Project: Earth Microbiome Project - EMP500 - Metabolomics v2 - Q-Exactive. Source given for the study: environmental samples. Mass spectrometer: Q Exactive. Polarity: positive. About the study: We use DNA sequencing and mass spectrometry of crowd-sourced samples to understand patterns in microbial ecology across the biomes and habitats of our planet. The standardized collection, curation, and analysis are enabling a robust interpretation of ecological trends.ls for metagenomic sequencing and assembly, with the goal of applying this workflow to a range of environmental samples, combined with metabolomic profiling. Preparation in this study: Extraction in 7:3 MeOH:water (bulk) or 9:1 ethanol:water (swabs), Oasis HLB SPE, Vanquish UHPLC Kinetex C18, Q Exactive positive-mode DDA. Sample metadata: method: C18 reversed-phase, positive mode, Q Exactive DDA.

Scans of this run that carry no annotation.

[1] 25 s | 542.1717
159.0278[1865]  174.0386[9999]  275.0755[504]  290.0859[4521]

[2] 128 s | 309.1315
68.9412[316]  70.0658[532]  72.0812[425]  78.9051[379]  84.0807[657]  86.0965[629]  129.1016[428]  208.0287[1017]  237.8171[403]  263.1538[355]  276.9808[363]  309.1309[9999]

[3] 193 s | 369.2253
63.9600[282]  67.0545[368]  70.0655[362]  81.9062[384]  84.0809[359]  86.0966[475]  139.0505[1052]  152.0704[300]  250.1598[350]  336.3216[339]  356.1609[337]  369.2248[9999]

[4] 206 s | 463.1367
51.9370[453]  62.9040[527]  74.9970[647]  86.0967[2124]  463.1371[9999]

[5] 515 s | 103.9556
58.0657[1208]  60.0812[461]  62.9295[9999]

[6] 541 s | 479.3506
57.0704[1332]  69.0702[487]  71.0858[1075]  85.1013[890]  97.1015[569]  127.0751[1454]  129.0540[527]  135.8443[448]  139.0758[610]  140.0786[529]  176.8540[445]  183.0650[1163]  256.0526[491]  337.6810[515]  479.3488[9999]

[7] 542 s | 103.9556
58.0657[925]  60.0812[557]  61.0401[284]  62.9295[9999]

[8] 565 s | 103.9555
62.9295[9999]  75.9082[518]  82.0556[507]

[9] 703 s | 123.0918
61.9959[186]  83.0602[452]  123.0917[9999]

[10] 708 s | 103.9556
60.0813[340]  62.9295[9999]

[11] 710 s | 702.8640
90.9767[5463]  158.9643[5927]  160.1884[241]  226.9518[9999]  294.9397[460]  362.9272[1268]

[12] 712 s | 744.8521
58.9698[524]  64.9780[3794]  64.9809[758]  102.1379[687]  200.9526[9999]  226.9532[862]  239.9894[807]  293.3046[856]  336.9267[1892]  393.4591[778]
